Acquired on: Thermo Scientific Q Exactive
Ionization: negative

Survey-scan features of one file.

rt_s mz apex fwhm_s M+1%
732 143.035 1.2e5 17 -
732 122.045 9.1e5 33 -
732 131.044 7.8e5 10 -
732 104.034 6.7e5 17 -
732 128.035 6.1e5 14 -
732 120.057 2.4e5 29 -
732 307.093 1.6e5 6 -
732 253.086 1.3e5 7 -
733 89.015 1.5e5 16 -
733 153.059 2.3e5 12 -
733 167.134 1.7e5 2 -
733 152.046 1.5e5 3 -
733 120.045 1.2e5 24 -
733 191.019 1.9e5 53 -
733 77.015 1.9e5 17 -
734 71.013 2.0e5 24 -
734 304.060 1.9e5 8 -
734 232.077 1.8e5 31 -
734 76.039 3.7e5 11 -
734 117.999 2.3e5 2 -
734 104.062 1.9e5 31 -
735 113.024 2.0e5 36 -
735 85.999 6.7e5 3 -
735 105.989 4.4e5 19 -
735 149.113 1.2e5 2 -
735 131.044 8.5e5 8 -
735 215.033 5.7e5 41 -
735 92.062 5.4e5 2 -
735 74.044 3.0e5 2 -
735 267.079 2.8e5 43 -
735 118.082 2.3e5 2 -
735 123.091 2.1e5 2 -
735 242.087 1.9e5 30 -
735 105.072 1.9e5 2 -
735 167.134 1.7e5 2 -
735 184.152 1.3e5 11 -
736 135.048 3.0e5 31 -
736 373.163 2.5e5 30 -
736 248.197 1.9e5 4 -
736 121.032 1.4e5 22 -
736 73.029 5.0e5 12 -
736 239.077 4.4e5 35 -
736 135.030 4.1e5 43 -
736 250.076 3.9e5 46 -
736 165.040 3.1e5 24 -
736 316.170 2.1e5 27 -
736 309.131 1.8e5 23 -
736 110.045 1.8e5 27 -
736 125.052 1.7e5 19 -
736 369.153 1.6e5 23 -
736 180.060 1.6e5 28 -
736 231.081 7.2e5 31 -
736 151.059 1.1e5 13 -
737 115.040 4.2e5 27 -
737 222.943 2.4e5 10 -
737 123.004 2.0e5 10 -
737 314.118 1.5e5 33 -
737 73.020 7.0e5 13 -
737 245.216 4.4e5 6 -
737 242.052 1.8e5 41 -
737 148.051 7.8e5 34 -
737 221.156 7.6e5 2 -
737 128.035 6.4e5 5 -
737 220.945 6.1e5 6 -
737 119.976 6.0e5 2 -
737 327.100 5.9e5 38 -
737 165.019 5.5e5 8 11
737 244.971 4.0e5 3 -
737 103.022 2.7e5 33 -
737 119.035 2.5e5 28 -
737 117.019 2.2e5 21 -
737 117.033 2.2e5 30 -
737 223.154 2.1e5 3 -
737 169.070 1.9e5 32 -
737 86.051 1.4e5 7 -
737 134.047 4.3e5 13 -
737 101.024 3.5e5 35 -
737 565.228 2.7e5 34 -
737 102.046 2.5e5 30 -
737 77.015 1.9e5 7 -
737 156.027 1.6e5 2 -
737 152.046 1.4e5 5 -
737 479.259 1.2e5 27 -
738 160.842 1.1e5 11 -
738 85.999 6.6e5 4 -
738 76.039 4.0e5 6 -
738 131.090 3.8e5 26 -
738 153.059 2.1e5 12 -
738 119.976 5.2e5 2 -
738 181.063 1.3e5 27 -
739 218.042 2.8e5 37 -
739 87.027 5.5e5 19 -
739 212.068 2.5e5 37 -
739 222.946 2.0e5 3 -
739 123.006 1.7e5 7 -
739 247.950 1.7e5 4 -
739 211.072 1.2e5 30 -
740 247.101 8.7e5 34 -
740 182.066 5.2e5 32 -
740 244.975 5.0e5 14 -
740 105.989 4.3e5 5 -
740 74.003 2.9e5 7 -
740 125.052 1.3e5 10 -
740 287.090 1.3e5 30 -
740 183.993 1.3e5 7 -
740 389.290 1.2e5 54 -
740 105.003 1.9e5 8 -
741 245.219 4.8e5 8 -
741 83.025 3.3e5 12 -
741 248.196 1.8e5 8 -
741 152.046 1.4e5 17 -
742 220.951 4.6e5 8 -
742 219.037 2.0e5 27 -
742 166.997 1.7e5 9 -
742 128.035 5.8e5 2 -
742 183.060 3.3e5 30 -
742 243.081 1.9e5 26 -
743 74.004 2.3e5 8 -
743 222.946 1.8e5 3 -
743 185.159 8.8e5 4 -
743 131.044 7.5e5 8 -
743 135.045 2.2e5 194 -
743 118.001 1.9e5 7 -
743 105.004 1.7e5 11 -
743 183.994 1.1e5 10 -
743 134.047 4.0e5 3 -
743 244.971 3.3e5 7 -
743 247.943 1.3e5 7 -
743 105.072 1.7e5 12 -
743 294.029 1.1e5 26 -
744 85.999 7.9e5 2 -
744 73.020 6.0e5 4 -
744 134.047 4.4e5 5 -
745 83.025 3.4e5 2 -
745 290.088 1.4e5 9 -
745 74.999 7.1e5 3 -
745 244.978 2.4e5 5 -
745 156.028 1.1e5 1 -
746 184.993 7.9e5 2 -
746 73.029 4.2e5 3 -
746 414.164 1.9e5 13 8
746 156.027 1.6e5 2 -
746 131.090 3.4e5 5 -
748 184.998 5.1e5 3 -
748 77.015 1.8e5 8 -
748 167.135 1.2e5 1 -
748 200.020 6.5e5 7 -
748 265.082 7.0e5 7 13
748 73.029 4.3e5 3 -
748 73.020 3.9e5 2 -
748 114.056 2.8e5 34 -
749 184.994 8.1e5 2 -
749 98.007 2.8e5 18 -
749 112.040 1.6e5 8 -
749 125.018 5.6e5 17 -
749 156.030 1.4e5 7 -
749 134.047 3.8e5 2 -
749 138.019 3.5e5 14 9
749 92.063 2.8e5 2 -
750 220.950 3.3e5 2 -
750 92.007 2.1e5 2 -
750 223.159 1.1e5 2 -
750 124.007 3.6e5 2 -
750 131.035 2.0e5 20 -
750 228.081 3.9e5 19 -
751 227.086 3.7e5 52 -
751 134.047 4.0e5 3 -
751 131.090 3.3e5 106 -
752 221.160 2.6e5 2 -
752 184.996 4.6e5 5 -
753 220.945 1.8e5 2 -
754 185.158 2.5e5 4 -
755 253.086 1.7e5 8 -
755 115.076 2.4e5 85 -
756 92.928 1.3e5 16 -
757 116.972 2.6e5 32 -
757 362.102 1.6e5 7 -
757 234.048 1.3e5 28 -
758 220.945 1.1e5 4 -
759 185.155 1.7e5 2 -
759 184.994 1.7e5 4 -
760 119.947 2.5e5 17 -
762 185.154 1.2e5 5 -
762 259.129 4.8e5 16 -
762 261.067 1.7e5 19 -
762 102.056 5.1e5 30 6
764 224.023 4.7e5 8 7
764 139.023 1.5e5 12 -
764 246.056 1.2e5 17 -
765 95.033 1.7e5 12 -
766 330.020 2.8e5 9 8
767 304.061 2.3e5 18 -
767 491.093 1.5e5 5 15
767 76.970 1.1e5 44 -
767 327.046 2.1e5 9 13
767 513.075 1.4e5 6 14
768 197.808 8.6e5 2 -
768 136.891 3.2e5 55 -
768 303.001 3.0e5 8 -
768 92.928 2.8e5 1 -
768 220.028 2.6e5 4 -
768 96.969 2.3e5 76 -
768 208.934 2.2e5 5 -
768 152.986 2.1e5 7 -
768 173.004 1.9e5 1 -
768 94.925 1.9e5 1 -
768 250.981 1.5e5 13 -
768 135.895 1.2e5 52 -
768 226.996 1.2e5 7 -
771 145.069 2.1e5 2 -
772 320.073 1.6e5 8 18
773 145.070 2.9e5 2 6
773 290.088 1.8e5 8 12
773 332.992 1.4e5 6 -
774 229.991 4.1e5 9 7
774 145.069 2.7e5 5 -
774 251.973 1.1e5 8 -
774 144.958 2.9e5 2 7
776 145.071 2.4e5 3 -
776 269.002 3.3e5 7 8
776 112.985 1.2e5 71 -
777 144.959 2.4e5 6 -
777 376.066 1.1e5 9 -
778 309.040 2.2e5 10 -
780 99.006 2.6e5 62 -
780 362.102 1.7e5 7 -
780 124.010 1.3e5 8 -
780 254.015 1.1e5 50 -
780 159.066 1.1e5 23 -
780 235.953 4.0e5 38 -
780 243.092 1.4e5 7 -
780 156.023 1.2e5 7 -
780 172.958 1.1e5 37 -
781 105.989 8.8e5 71 -
782 278.000 4.3e5 48 -
784 224.023 4.5e5 9 -
784 131.046 1.4e5 9 -
784 359.124 1.4e5 12 18
786 253.086 3.6e5 10 -
786 320.047 1.7e5 37 -
786 115.042 1.1e5 7 -
788 152.986 1.6e5 9 -
788 220.028 1.4e5 11 19
790 144.958 5.6e5 8 -
790 166.996 2.9e5 9 -
790 292.080 1.8e5 9 -
790 140.963 1.3e5 16 -
790 368.076 1.1e5 14 -
791 229.991 4.8e5 12 5
791 332.992 4.0e5 7 -
791 269.002 3.4e5 9 -
791 227.936 2.1e5 11 -
791 313.017 1.6e5 7 -
791 334.999 1.1e5 7 -
793 101.061 1.7e5 74 -
793 78.035 1.4e5 9 -
795 145.070 4.1e5 7 -
795 277.049 1.7e5 10 -
795 306.048 1.4e5 28 -
796 249.052 1.6e5 10 -
796 153.981 1.4e5 10 -
796 151.018 1.4e5 18 -
798 83.025 7.8e5 71 -
798 118.091 7.5e5 17 4
798 118.009 6.6e5 7 -
798 119.976 4.0e5 27 -
798 245.114 1.9e5 16 18
798 114.936 1.9e5 44 -
798 114.964 1.8e5 6 -
798 139.984 1.2e5 10 -
798 280.028 1.1e5 14 -
798 356.171 1.1e5 53 -
800 304.134 4.8e5 13 -
800 116.928 2.3e5 33 -
800 292.016 2.0e5 13 -
800 176.009 2.0e5 15 -
800 398.123 1.8e5 14 -
800 86.024 1.6e5 37 -
800 334.063 1.3e5 14 -
800 231.087 1.2e5 16 -
800 247.990 1.2e5 16 -
801 198.061 4.9e5 29 21
801 100.040 2.7e5 19 -
801 119.048 1.9e5 16 -
801 237.109 1.9e5 9 -
801 374.093 1.8e5 10 -
801 260.062 1.3e5 16 -
801 141.069 1.2e5 27 -
802 200.054 8.0e5 17 7
802 302.045 3.7e5 16 -
802 200.067 2.1e5 27 -
802 359.124 1.6e5 14 25
802 115.920 1.3e5 20 -
803 115.040 6.4e5 112 7
803 118.010 6.3e5 18 5
803 308.098 5.1e5 14 16
803 145.050 3.8e5 13 -
803 273.052 3.6e5 7 -
803 123.902 3.5e5 43 -
803 132.868 3.0e5 9 -
803 203.023 2.9e5 47 -
803 148.991 1.8e5 8 -
803 207.080 1.8e5 7 -
803 311.108 1.5e5 12 -
803 134.865 1.4e5 13 -
803 305.078 1.1e5 9 -
805 231.098 3.5e5 12 -
806 111.020 1.8e5 118 -
806 125.900 1.2e5 17 -
807 94.972 1.4e5 73 -
807 166.034 1.2e5 12 -
807 188.136 1.1e5 14 -
808 207.073 1.4e5 12 -
808 225.017 1.4e5 9 -
808 273.034 1.2e5 7 -
809 170.046 4.5e5 8 -
809 92.975 3.3e5 76 -
809 117.059 1.5e5 4 -
809 100.077 1.1e5 8 -
810 286.124 3.2e5 9 -
810 202.026 2.2e5 58 -
810 302.124 1.8e5 8 -
810 195.077 1.7e5 14 -
810 171.066 1.6e5 22 -
810 316.140 1.4e5 10 -
810 286.102 1.2e5 7 -
811 256.082 6.6e5 9 11
811 99.009 3.1e5 31 -
811 74.004 3.0e5 14 -
811 138.970 1.3e5 7 -
811 218.067 1.2e5 7 -
812 347.103 7.7e5 10 13
812 784.149 7.6e5 8 35
812 174.040 6.5e5 8 -
812 250.992 4.1e5 8 -
812 103.040 3.1e5 10 -
812 336.050 2.2e5 10 -
812 259.057 2.0e5 16 -
812 85.029 1.8e5 17 -
812 165.040 1.7e5 30 -
812 156.030 1.6e5 7 -
812 251.003 1.5e5 6 -
812 122.975 1.5e5 25 -
812 275.113 1.4e5 10 -
812 189.088 1.4e5 10 -
812 193.065 1.2e5 9 -
814 367.056 7.4e5 7 9
814 664.116 5.9e5 8 24
814 231.062 4.3e5 7 -
814 145.119 3.9e5 10 -
814 177.040 3.5e5 10 -
814 313.113 3.3e5 8 -
814 290.124 2.6e5 10 -
814 191.019 2.6e5 35 -
814 165.946 2.5e5 10 -
814 74.045 2.5e5 13 -
814 135.030 2.2e5 30 -
814 166.084 2.2e5 10 -
814 130.998 1.9e5 13 -
814 291.131 1.7e5 7 -
814 208.057 1.6e5 8 -
814 376.136 1.5e5 7 -
814 324.050 1.3e5 11 -
814 167.043 1.3e5 8 -
814 156.027 1.2e5 12 -
814 332.135 1.2e5 7 -
815 227.065 4.6e5 10 -
815 471.082 2.4e5 7 -
815 286.050 1.7e5 14 -
815 258.073 1.7e5 12 -
815 457.070 1.7e5 7 -
815 261.073 1.6e5 8 -
815 260.070 1.6e5 10 -
815 555.977 1.6e5 7 -
817 249.055 3.8e5 9 -
817 229.012 2.2e5 6 -
817 101.072 1.9e5 12 -
817 116.035 1.6e5 50 -
817 314.097 1.6e5 9 -
817 125.035 1.6e5 14 -
817 160.025 1.5e5 7 -
817 205.071 1.4e5 10 -
817 260.058 1.4e5 8 -
817 156.001 1.1e5 111 -
818 236.987 6.8e5 11 -
818 262.093 4.8e5 9 -
818 74.044 2.7e5 15 -
818 808.117 2.2e5 9 -
818 438.081 1.7e5 11 -
818 459.086 1.3e5 8 -
820 386.033 9.0e5 10 14
820 199.055 6.6e5 10 -
820 394.135 5.3e5 8 -
820 145.005 4.5e5 13 -
820 635.142 3.0e5 10 -
820 166.082 2.9e5 15 -
820 279.034 2.8e5 13 -
820 382.100 2.8e5 8 -
820 267.072 2.4e5 11 -
820 254.078 2.1e5 10 -
